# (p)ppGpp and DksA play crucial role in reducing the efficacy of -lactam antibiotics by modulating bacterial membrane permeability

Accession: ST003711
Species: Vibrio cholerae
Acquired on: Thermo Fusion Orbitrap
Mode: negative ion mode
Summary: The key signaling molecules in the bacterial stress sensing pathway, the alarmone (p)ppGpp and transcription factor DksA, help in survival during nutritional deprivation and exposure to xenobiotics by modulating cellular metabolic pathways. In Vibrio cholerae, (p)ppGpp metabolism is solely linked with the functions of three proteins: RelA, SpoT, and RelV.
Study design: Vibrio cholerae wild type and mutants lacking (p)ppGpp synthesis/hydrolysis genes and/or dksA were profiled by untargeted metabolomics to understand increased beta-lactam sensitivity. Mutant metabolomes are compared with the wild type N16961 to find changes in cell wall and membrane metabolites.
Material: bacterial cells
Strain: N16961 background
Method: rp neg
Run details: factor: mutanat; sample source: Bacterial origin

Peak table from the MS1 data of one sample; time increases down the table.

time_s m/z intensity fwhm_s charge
590 577.047 1.8e4 45 -
590 462.982 1.8e4 39 -
590 515.031 1.8e4 23 -
590 693.036 1.7e4 37 -
590 571.039 1.7e4 16 -
590 650.990 1.7e4 37 -
590 524.980 1.6e4 21 -
590 629.060 1.5e4 25 -
590 667.021 1.5e4 36 -
590 603.045 1.4e4 18 -
590 623.032 1.4e4 20 -
590 682.996 1.3e4 39 -
590 745.029 1.3e4 29 -
590 527.032 1.3e4 18 -
592 410.988 3.1e4 32 -
592 603.008 2.3e4 43 -
592 593.023 2.2e4 37 -
592 571.019 2.0e4 43 -
592 575.032 1.8e4 39 -
592 653.005 1.7e4 43 -
592 547.038 1.4e4 12 -
593 378.981 3.2e4 9 -
593 564.992 3.1e4 43 -
593 507.007 3.0e4 36 -
593 551.013 2.7e4 43 -
593 733.029 2.5e4 41 -
593 519.007 2.3e4 39 -
593 358.975 2.3e4 11 -
593 559.002 2.3e4 43 -
593 459.327 1.9e4 20 -
593 672.992 1.8e4 37 -
593 588.992 1.7e4 43 -
593 553.029 1.6e4 20 -
593 658.446 1.3e4 16 -
593 585.034 1.1e4 9 -
593 538.977 1.1e4 20 -
595 543.007 2.6e4 45 -
595 536.998 2.5e4 45 -
595 634.995 2.4e4 41 -
595 589.010 2.4e4 39 -
595 611.014 2.4e4 45 -
595 719.014 2.4e4 37 -
595 539.014 2.2e4 37 -
595 629.005 2.1e4 46 -
595 581.005 2.1e4 48 -
595 677.042 2.1e4 32 -
595 661.011 2.0e4 45 -
595 545.024 2.0e4 78 -
595 639.026 1.9e4 37 -
595 576.992 1.9e4 30 -
595 667.001 1.8e4 34 -
595 582.983 1.8e4 27 -
595 614.989 1.8e4 30 -
595 448.985 1.7e4 21 -
595 675.026 1.7e4 43 -
595 644.999 1.7e4 43 -
595 598.995 1.7e4 45 -
595 639.007 1.7e4 27 -
595 608.999 1.6e4 32 -
595 603.025 1.6e4 27 -
595 731.014 1.6e4 32 -
595 573.017 1.5e4 37 -
595 693.017 1.5e4 32 -
595 615.026 1.4e4 25 -
595 605.023 1.3e4 16 -
595 460.985 1.3e4 7 -
597 569.003 2.8e4 34 -
597 504.991 2.6e4 41 -
597 524.998 2.5e4 46 -
597 751.020 2.4e4 27 -
597 562.995 2.3e4 59 -
597 583.019 2.3e4 37 -
597 602.989 2.3e4 34 -
597 571.002 2.1e4 52 -
597 713.023 2.1e4 34 -
597 593.005 2.0e4 41 -
597 530.989 1.8e4 61 -
597 607.001 1.7e4 39 -
597 565.028 1.7e4 30 -
597 649.030 1.6e4 37 -
597 455.242 1.6e4 18 -
597 657.017 1.6e4 30 -
597 621.016 1.5e4 36 -
597 676.457 1.2e4 11 -
597 608.980 1.2e4 16 -
597 385.010 1.1e4 25 -
597 337.009 1.1e4 25 -
597 656.997 1.1e4 30 -
599 548.998 2.7e4 43 -
599 557.004 2.6e4 50 -
599 472.984 2.5e4 36 -
599 563.015 2.4e4 80 -
599 681.017 2.2e4 39 -
599 528.992 2.2e4 37 -
599 484.984 2.2e4 34 -
599 607.020 2.2e4 43 -
599 574.995 1.6e4 37 -
599 591.008 1.6e4 41 -
599 566.988 1.6e4 32 -
599 765.035 1.5e4 36 -
